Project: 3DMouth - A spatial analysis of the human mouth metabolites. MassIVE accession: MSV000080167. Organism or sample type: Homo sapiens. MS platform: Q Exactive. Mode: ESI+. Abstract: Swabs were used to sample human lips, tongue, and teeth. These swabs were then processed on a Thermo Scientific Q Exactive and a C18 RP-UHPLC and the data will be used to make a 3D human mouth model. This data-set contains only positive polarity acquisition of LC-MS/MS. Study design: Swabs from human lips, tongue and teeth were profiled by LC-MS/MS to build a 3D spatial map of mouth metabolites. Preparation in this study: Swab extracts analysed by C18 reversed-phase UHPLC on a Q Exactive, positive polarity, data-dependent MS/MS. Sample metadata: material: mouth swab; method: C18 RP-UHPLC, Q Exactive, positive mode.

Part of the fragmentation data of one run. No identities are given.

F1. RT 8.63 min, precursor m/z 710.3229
(375.0782 0.023) (374.0812 0.056) (373.0803 0.141) (357.0677 0.136) (356.0702 0.363) (355.0697 1.000) (310.2818 0.109) (309.2785 0.478) (303.0197 0.069) (287.0079 0.036) (286.0098 0.117) (285.0094 0.462) (268.9779 0.078) (177.0942 0.022) (147.1015 0.141) (147.0473 0.026) (133.0859 0.062) (104.0791 0.027) (103.0757 0.509) (91.0579 0.413) (89.0602 0.095).

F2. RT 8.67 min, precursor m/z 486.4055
(486.4051 1.000) (414.3264 0.012) (413.3158 0.040) (395.3116 0.012) (307.2656 0.008) (222.1628 0.007) (175.0529 0.018) (149.0714 0.021) (147.1034 0.013) (147.0482 0.008) (103.0756 0.052) (100.0761 0.146) (97.1023 0.006) (95.0866 0.011) (95.0171 0.011) (89.0610 0.013) (83.0865 0.007) (75.1003 0.291).

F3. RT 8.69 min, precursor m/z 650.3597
(650.3607 0.022) (310.2818 0.027) (309.2785 0.069) (281.1053 0.043) (255.0894 0.050) (251.1125 0.037) (249.0789 0.025) (238.0797 0.028) (237.0790 0.120) (227.0217 0.034) (226.0432 0.036) (225.0428 0.202) (207.0865 0.060) (195.0504 0.024) (191.0732 0.027) (181.0709 0.043) (159.1015 0.028) (155.0701 0.028) (147.1015 0.229) (147.0470 0.043) (133.0859 0.031) (115.0756 0.028) (104.0790 0.044) (103.0757 1.000) (95.0164 0.031) (91.0579 0.077) (89.0602 0.054) (87.0445 0.026).

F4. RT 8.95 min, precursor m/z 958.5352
(447.3553 0.021) (385.1225 0.023) (309.2794 0.032) (300.0629 0.028) (299.0616 0.107) (285.0143 0.022) (270.3152 0.072) (237.0793 0.033) (227.0257 0.023) (225.0427 0.053) (191.0763 0.021) (181.0713 0.027) (167.0555 0.036) (155.0702 0.045) (147.1014 0.200) (147.0490 0.046) (133.0861 0.051) (117.0911 0.025) (104.0802 0.056) (103.0757 1.000) (95.0163 0.042) (91.0580 0.036) (89.0602 0.083) (87.0446 0.037).

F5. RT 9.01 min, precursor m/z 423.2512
(395.2299 0.226) (379.2156 0.215) (378.2227 0.192) (377.2199 0.650) (361.2047 0.287) (360.2122 0.280) (359.2090 1.000) (358.2119 0.135) (341.1986 0.323) (213.0419 0.139) (203.0210 0.356) (199.0262 0.214) (195.0677 0.186) (191.0239 0.223) (191.0039 0.251) (189.0056 0.943) (187.0263 0.259) (185.0108 0.201) (181.0521 0.225) (179.0012 0.122) (177.0080 0.495) (176.9882 0.193) (175.0076 0.145) (174.9902 0.850) (173.0107 0.567) (170.9950 0.150) (167.0388 0.126) (158.9950 0.334) (157.0158 0.132) (145.0176 0.229) (143.0020 0.143) (131.0002 0.209) (116.9846 0.258) (116.9721 0.318) (103.0757 0.146) (89.0601 0.097).

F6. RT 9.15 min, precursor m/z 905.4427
(905.4413 1.000) (623.3743 0.031) (419.0000 0.020) (359.0331 0.022) (309.2835 0.026) (299.0665 0.035) (285.0127 0.020) (270.3152 0.096) (225.0464 0.045) (219.0798 0.032) (177.1146 0.024) (167.0576 0.035) (155.0721 0.030) (147.1015 0.177) (147.0471 0.066) (145.0697 0.025) (133.0860 0.072) (117.0925 0.036) (104.0803 0.059) (103.0757 0.971) (95.0162 0.062) (91.0582 0.050) (89.0602 0.148) (87.0446 0.040).

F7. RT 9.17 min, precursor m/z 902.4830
(902.4879 0.024) (447.3453 0.025) (301.0590 0.056) (300.0618 0.064) (299.0615 0.084) (225.0426 0.034) (191.0732 0.034) (169.0549 0.021) (168.0584 0.024) (167.0554 0.117) (159.1018 0.033) (149.0467 0.037) (148.1048 0.029) (147.1015 0.220) (147.0472 0.075) (133.0860 0.058) (117.0912 0.042) (115.0757 0.038) (104.0802 0.089) (103.0757 1.000) (95.0163 0.040) (91.0579 0.033) (89.0602 0.101) (87.0454 0.042).

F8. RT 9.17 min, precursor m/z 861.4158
(861.4139 1.000) (580.3406 0.020) (579.3345 0.062) (447.3481 0.013) (359.0284 0.017) (309.2793 0.018) (301.0605 0.015) (299.0629 0.025) (285.0103 0.015) (225.0424 0.028) (200.2371 0.192) (195.0500 0.015) (191.0737 0.019) (167.0552 0.024) (155.0703 0.013) (148.1053 0.013) (147.1014 0.123) (147.0471 0.050) (145.0681 0.015) (133.0858 0.048) (117.0912 0.018) (115.0755 0.017) (104.0791 0.032) (103.0757 0.638) (95.0163 0.045) (91.0581 0.026) (89.0602 0.091) (87.0445 0.030).

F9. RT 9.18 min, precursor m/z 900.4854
(900.4832 0.027) (447.3472 0.024) (369.1218 0.022) (300.0617 0.052) (299.0613 0.174) (255.2314 0.039) (249.0789 0.020) (237.0788 0.032) (227.2039 0.027) (225.0428 0.052) (199.1691 0.031) (195.0505 0.025) (191.0732 0.042) (171.1379 0.045) (167.0554 0.151) (159.1017 0.029) (149.0446 0.047) (147.1015 0.243) (147.0472 0.087) (133.0860 0.059) (117.0925 0.033) (115.0756 0.036) (104.0790 0.046) (103.0757 1.000) (95.0163 0.039) (91.0579 0.028) (89.0602 0.106) (87.0446 0.046).

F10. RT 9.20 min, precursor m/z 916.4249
(447.3459 0.026) (447.0987 0.024) (431.0879 0.053) (430.0887 0.172) (429.0883 0.396) (361.0259 0.099) (360.0281 0.277) (359.0280 0.877) (342.9957 0.095) (341.0164 0.048) (324.9855 0.027) (309.2780 0.023) (299.0609 0.030) (285.0097 0.027) (270.3154 0.045) (225.0429 0.060) (177.1115 0.021) (168.0555 0.022) (167.0553 0.185) (155.0702 0.032) (149.0446 0.063) (147.1014 0.229) (147.0468 0.043) (133.0858 0.083) (117.0910 0.029) (104.0790 0.060) (103.0757 1.000) (95.0161 0.057) (91.0578 0.345) (89.0601 0.150) (87.0447 0.041).

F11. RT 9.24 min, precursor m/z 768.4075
(768.4050 0.026) (311.0973 0.042) (300.0620 0.037) (299.0614 0.124) (255.0895 0.026) (251.1126 0.026) (249.0790 0.021) (237.0789 0.059) (225.0427 0.055) (207.0864 0.031) (195.0502 0.030) (191.0731 0.038) (181.0710 0.028) (167.0553 0.124) (159.1015 0.027) (149.0446 0.036) (147.1015 0.273) (147.0471 0.084) (133.0859 0.029) (117.0911 0.022) (115.0755 0.030) (104.0789 0.048) (103.0757 1.000) (95.0163 0.030) (91.0578 0.023) (89.0602 0.047) (87.0445 0.030).

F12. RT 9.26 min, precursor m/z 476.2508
(434.2090 0.273) (433.2072 0.956) (389.1882 0.132) (376.0109 0.037) (345.1585 0.052) (227.2050 0.049) (217.1109 0.229) (201.2435 0.195) (200.2406 0.821) (181.2101 0.028) (173.0835 0.249) (171.1404 0.044) (156.0757 0.132) (155.0727 1.000) (130.1617 0.040) (129.0562 0.031) (111.0460 0.130) (103.0767 0.043) (90.9781 0.064).

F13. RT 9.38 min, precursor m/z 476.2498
(434.2102 0.248) (433.2065 0.972) (431.3543 0.027) (408.7007 0.026) (389.1863 0.119) (339.1957 0.027) (217.1103 0.209) (201.2408 0.244) (200.2372 1.000) (173.0815 0.205) (156.0756 0.101) (155.0702 0.869) (130.1602 0.035) (129.0560 0.036) (111.0456 0.144) (111.0385 0.034) (98.9044 0.024) (85.0771 0.031) (83.0504 0.032) (77.9005 0.026).

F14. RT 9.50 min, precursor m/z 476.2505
(434.2101 0.200) (433.2061 0.773) (389.1874 0.092) (301.3360 0.025) (261.1363 0.022) (241.7314 0.023) (217.1101 0.164) (201.2439 0.237) (200.2373 1.000) (173.0810 0.212) (156.0750 0.050) (155.0702 0.896) (132.9385 0.025) (130.1606 0.025) (111.0455 0.088) (103.0769 0.027) (93.0799 0.022) (85.0770 0.038) (83.0869 0.024) (77.0312 0.021).

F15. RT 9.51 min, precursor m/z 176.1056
(176.1059 0.580) (161.0820 0.094) (160.0865 0.026) (153.0896 0.071) (150.1025 0.029) (149.0822 0.062) (148.0867 0.043) (137.0945 0.043) (137.0821 0.073) (136.0862 0.153) (136.0743 0.091) (135.0792 1.000) (135.0668 0.140) (134.0713 0.599) (122.0715 0.087) (120.0558 0.075) (119.0492 0.021) (111.0920 0.021) (110.0716 0.073) (109.0767 0.045) (109.0399 0.027) (108.0686 0.112) (108.0565 0.040) (107.0607 0.040) (97.0765 0.044) (96.0690 0.031) (95.0609 0.260) (94.0530 0.178) (93.0452 0.097) (83.0608 0.048) (82.0531 0.347) (81.0454 0.035).

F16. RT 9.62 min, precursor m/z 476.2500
(434.2106 0.129) (433.2072 0.570) (389.1873 0.109) (308.9661 0.022) (217.1104 0.168) (213.9563 0.021) (201.2407 0.267) (200.2372 1.000) (173.0809 0.185) (156.0747 0.043) (155.0703 0.867) (137.0614 0.027) (127.0764 0.023) (111.0456 0.081) (85.0770 0.032) (83.0502 0.022).

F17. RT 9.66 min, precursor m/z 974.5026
(447.3456 0.025) (355.0694 0.027) (311.0979 0.021) (300.0625 0.029) (299.0614 0.102) (285.0090 0.037) (253.2163 0.021) (240.0956 0.041) (239.0948 0.171) (237.0787 0.031) (225.0428 0.042) (221.0877 0.030) (195.0502 0.028) (191.0734 0.041) (167.0554 0.073) (159.1016 0.031) (149.0469 0.026) (147.1015 0.236) (147.0472 0.092) (133.0860 0.055) (117.0926 0.044) (115.0770 0.039) (104.0791 0.047) (103.0757 1.000) (95.0164 0.046) (91.0579 0.057) (89.0602 0.104) (87.0446 0.048).

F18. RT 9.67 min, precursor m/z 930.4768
(311.0976 0.020) (300.0624 0.027) (299.0613 0.107) (285.0093 0.028) (270.3150 0.040) (240.0953 0.034) (239.0948 0.165) (237.0787 0.035) (225.0426 0.047) (221.0875 0.030) (195.0504 0.027) (191.0733 0.045) (167.0554 0.078) (165.0578 0.021) (159.1015 0.026) (149.0467 0.024) (147.1015 0.223) (147.0472 0.097) (133.0859 0.047) (117.0926 0.036) (115.0756 0.036) (104.0802 0.046) (103.0757 1.000) (95.0163 0.047) (91.0579 0.054) (89.0602 0.080) (87.0445 0.037).

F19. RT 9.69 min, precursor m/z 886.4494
(886.4487 0.023) (447.3467 0.022) (311.0983 0.029) (300.0626 0.026) (299.0611 0.107) (285.0094 0.038) (240.0961 0.024) (239.0948 0.146) (237.0829 0.044) (225.0428 0.051) (221.0874 0.027) (195.0502 0.030) (191.0733 0.046) (181.0713 0.023) (167.0554 0.071) (165.0578 0.020) (159.1015 0.025) (149.0446 0.021) (147.1015 0.222) (147.0470 0.121) (133.0860 0.040) (117.0912 0.024) (115.0757 0.036) (104.0790 0.041) (103.0757 1.000) (95.0164 0.054) (91.0578 0.056) (89.0602 0.075) (87.0446 0.039).

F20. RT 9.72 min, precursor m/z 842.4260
(447.3463 0.025) (355.0704 0.024) (311.0982 0.026) (300.0628 0.023) (299.0615 0.093) (285.0092 0.026) (255.0938 0.021) (240.1001 0.023) (239.0947 0.112) (237.0830 0.053) (225.0428 0.047) (207.0869 0.025) (195.0502 0.030) (191.0732 0.038) (181.0712 0.025) (167.0554 0.059) (159.1015 0.029) (147.1015 0.246) (147.0471 0.098) (133.0860 0.041) (117.0926 0.022) (115.0769 0.030) (104.0790 0.047) (103.0757 1.000) (95.0163 0.040) (91.0578 0.045) (89.0601 0.070) (87.0447 0.028).

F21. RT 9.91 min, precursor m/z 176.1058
(176.1057 0.649) (161.0821 0.085) (160.0868 0.020) (153.0896 0.073) (150.1026 0.023) (149.0822 0.033) (148.0867 0.026) (137.0944 0.020) (137.0821 0.034) (136.0857 0.098) (136.0741 0.039) (135.0791 1.000) (134.0713 0.512) (122.0715 0.051) (120.0558 0.061) (110.0716 0.038) (109.0768 0.030) (109.0399 0.022) (108.0686 0.084) (108.0568 0.023) (107.0607 0.029) (97.0766 0.029) (96.0690 0.026) (95.0609 0.202) (94.0530 0.150) (93.0452 0.070) (83.0610 0.040) (82.0531 0.334) (81.0453 0.027).

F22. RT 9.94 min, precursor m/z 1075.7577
(1075.7467 0.956) (309.2836 0.021) (299.0664 0.051) (225.0464 0.064) (177.1143 0.020) (167.0576 0.022) (147.1014 0.204) (147.0490 0.069) (133.0876 0.065) (115.0763 0.021) (104.0803 0.048) (103.0757 1.000) (95.0174 0.066) (91.0586 0.040) (89.0602 0.133) (87.0453 0.042).

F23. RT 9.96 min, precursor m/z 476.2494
(434.2103 0.118) (433.2069 0.337) (389.1881 0.068) (217.1064 0.093) (201.2404 0.237) (200.2372 1.000) (173.0833 0.092) (155.0702 0.555) (130.1607 0.020) (116.1446 0.021) (111.0452 0.027).

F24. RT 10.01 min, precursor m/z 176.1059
(176.1058 0.591) (161.0821 0.088) (160.0869 0.021) (153.0896 0.063) (149.0822 0.031) (148.0867 0.028) (137.0947 0.025) (137.0822 0.035) (136.0856 0.101) (136.0741 0.042) (135.0792 1.000) (134.0713 0.598) (122.0715 0.048) (120.0558 0.060) (110.0715 0.038) (109.0769 0.030) (109.0398 0.028) (108.0685 0.104) (108.0567 0.025) (107.0608 0.026) (97.0765 0.030) (96.0690 0.030) (95.0609 0.219) (94.0531 0.173) (93.0452 0.084) (83.0610 0.043) (82.0531 0.327) (81.0453 0.027).

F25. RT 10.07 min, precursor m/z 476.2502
(434.2110 0.108) (433.2064 0.365) (389.1864 0.067) (217.1104 0.077) (201.2408 0.217) (200.2371 1.000) (173.0834 0.113) (156.0756 0.052) (155.0702 0.441) (130.1603 0.021) (111.0455 0.064) (85.0769 0.041).

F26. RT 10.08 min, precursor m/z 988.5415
(447.3578 0.024) (359.0354 0.023) (299.0627 0.051) (270.3157 0.051) (253.2201 0.026) (227.0242 0.023) (225.0430 0.054) (195.0525 0.024) (191.0761 0.021) (177.1151 0.022) (167.0578 0.028) (147.1016 0.219) (147.0471 0.068) (133.0860 0.056) (117.0926 0.027) (115.0768 0.021) (104.0803 0.056) (103.0757 1.000) (95.0163 0.054) (91.0578 0.047) (89.0602 0.106) (87.0446 0.034).

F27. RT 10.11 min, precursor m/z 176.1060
(176.1058 0.574) (161.0820 0.091) (153.0896 0.072) (150.1027 0.021) (149.0823 0.035) (148.0869 0.031) (137.0946 0.027) (137.0822 0.046) (136.0857 0.107) (136.0741 0.042) (135.0792 1.000) (134.0713 0.541) (122.0715 0.047) (120.0558 0.071) (110.0716 0.040) (109.0767 0.032) (109.0400 0.026) (108.0685 0.095) (108.0567 0.025) (107.0607 0.030) (97.0766 0.034) (96.0691 0.031) (95.0609 0.222) (94.0530 0.158) (93.0452 0.083) (83.0610 0.044) (82.0531 0.336) (81.0453 0.027).

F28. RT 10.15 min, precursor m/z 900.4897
(447.3548 0.021) (359.0335 0.033) (299.0624 0.051) (285.0143 0.032) (237.0831 0.023) (227.0253 0.025) (225.0427 0.063) (195.0531 0.029) (191.0764 0.021) (177.1151 0.025) (169.0371 0.024) (167.0553 0.037) (147.1015 0.188) (147.0471 0.086) (145.0696 0.022) (133.0876 0.060) (117.0927 0.026) (115.0770 0.022) (104.0803 0.053) (103.0758 1.000) (95.0163 0.073) (91.0579 0.067) (89.0603 0.135) (87.0455 0.043).

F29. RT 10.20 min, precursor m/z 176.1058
(176.1058 0.661) (161.0820 0.102) (160.0869 0.025) (153.0896 0.076) (150.1026 0.025) (149.0821 0.038) (148.0869 0.032) (137.0945 0.031) (137.0821 0.051) (136.0858 0.129) (136.0741 0.056) (135.0792 1.000) (134.0714 0.562) (122.0715 0.056) (120.0559 0.076) (110.0717 0.049) (109.0769 0.036) (109.0400 0.028) (108.0685 0.098) (108.0567 0.029) (107.0607 0.032) (97.0765 0.039) (96.0690 0.033) (95.0609 0.244) (94.0531 0.154) (93.0452 0.080) (83.0610 0.046) (82.0531 0.368) (81.0453 0.027).

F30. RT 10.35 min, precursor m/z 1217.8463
(1217.8462 1.000) (442.3709 0.014) (299.0626 0.019) (297.0437 0.014) (276.0148 0.015) (269.2499 0.055) (255.2332 0.047) (225.0447 0.014) (147.1012 0.120) (147.0481 0.026) (133.0865 0.024) (104.0795 0.022) (103.0757 0.680) (95.0166 0.026) (91.0580 0.015) (89.0606 0.075) (87.0449 0.017).

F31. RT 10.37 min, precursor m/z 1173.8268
(1173.8193 1.000) (740.6541 0.010) (719.9128 0.009) (359.0309 0.012) (299.0638 0.013) (269.2506 0.012) (255.2331 0.014) (225.0464 0.029) (191.0759 0.009) (147.1015 0.102) (147.0489 0.011) (133.0866 0.021) (104.0800 0.016) (103.0757 0.427) (95.0167 0.024) (89.0611 0.044) (87.0454 0.014).

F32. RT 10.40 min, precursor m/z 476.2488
(434.2103 0.155) (433.2074 0.504) (389.1872 0.087) (217.1073 0.122) (201.2406 0.202) (200.2372 1.000) (173.0808 0.182) (156.0750 0.032) (155.0703 0.596) (130.1604 0.023) (111.0455 0.072) (85.0772 0.030) (83.0870 0.023).

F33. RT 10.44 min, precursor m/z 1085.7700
(1085.7682 1.000) (359.0352 0.009) (299.0657 0.009) (285.0139 0.009) (269.2505 0.017) (255.2352 0.022) (227.0233 0.008) (225.0458 0.010) (191.0759 0.009) (167.0573 0.008) (147.1017 0.064) (147.0489 0.025) (133.0876 0.032) (117.0922 0.010) (104.0800 0.019) (103.0757 0.396) (95.0174 0.030) (91.0584 0.009) (89.0602 0.057) (87.0452 0.012).

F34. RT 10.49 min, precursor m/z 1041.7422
(1041.7418 1.000) (299.0668 0.024) (269.2472 0.041) (255.2358 0.037) (225.0461 0.036) (195.0530 0.022) (167.0571 0.029) (147.1015 0.107) (147.0490 0.038) (133.0876 0.031) (117.0922 0.022) (104.0803 0.025) (103.0757 0.585) (95.0174 0.037) (91.0588 0.031) (89.0603 0.066) (87.0454 0.026).

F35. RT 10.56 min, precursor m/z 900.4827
(447.3551 0.025) (359.0353 0.040) (310.2867 0.033) (309.2779 0.067) (299.0621 0.066) (285.0144 0.027) (237.0827 0.030) (225.0426 0.078) (195.0532 0.031) (167.0573 0.039) (147.1015 0.206) (147.0471 0.066) (145.0691 0.022) (133.0878 0.065) (117.0924 0.026) (104.0804 0.053) (103.0757 1.000) (95.0164 0.059) (91.0579 0.058) (89.0602 0.111) (87.0455 0.041).

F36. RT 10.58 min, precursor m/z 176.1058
(176.1057 0.685) (161.0820 0.091) (160.0867 0.023) (153.0896 0.079) (150.1025 0.025) (149.0822 0.040) (148.0867 0.035) (137.0945 0.029) (137.0821 0.047) (136.0857 0.114) (136.0740 0.048) (135.0792 1.000) (134.0713 0.545) (122.0715 0.049) (120.0558 0.070) (110.0716 0.043) (109.0769 0.031) (109.0400 0.026) (108.0685 0.093) (108.0567 0.023) (107.0607 0.028) (97.0766 0.028) (96.0691 0.029) (95.0609 0.234) (94.0530 0.144) (93.0452 0.080) (83.0610 0.034) (82.0531 0.352) (81.0452 0.028).

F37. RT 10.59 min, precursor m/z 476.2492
(451.9356 0.023) (434.2109 0.146) (433.2062 0.584) (389.1877 0.084) (357.1849 0.023) (227.1038 0.020) (217.1069 0.192) (201.2410 0.245) (200.2374 1.000) (200.2106 0.028) (173.0810 0.185) (156.0752 0.028) (155.0702 0.734) (111.0455 0.078) (85.0773 0.027).

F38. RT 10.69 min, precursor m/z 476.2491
(434.2199 0.091) (433.2071 0.580) (389.1889 0.112) (261.1348 0.026) (217.1068 0.146) (201.2403 0.184) (200.2371 1.000) (173.0810 0.160) (156.0759 0.067) (155.0702 0.768) (130.1607 0.021) (111.0456 0.097) (90.9780 0.021) (85.0771 0.036).

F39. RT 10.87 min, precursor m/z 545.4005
(271.3237 0.054) (270.3152 0.244) (201.2406 0.148) (200.2372 1.000) (116.1437 0.031).

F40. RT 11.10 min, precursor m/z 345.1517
(345.1520 1.000) (336.8498 0.031) (336.8081 0.033) (326.8217 0.033) (308.8549 0.031) (308.8151 0.110) (294.8878 0.033) (290.8429 0.030) (276.8755 0.037) (262.8782 0.028) (253.8848 0.053) (236.8816 0.026) (226.8962 0.100) (217.1098 0.048) (208.8852 0.057) (173.0826 0.104) (172.9699 0.028) (159.9704 0.047) (155.0704 0.195) (141.9604 0.027) (131.9757 0.028) (129.0556 0.029) (114.0925 0.028) (113.9647 0.048) (111.0456 0.025) (92.1028 0.023) (84.9609 0.050) (83.0084 0.029).
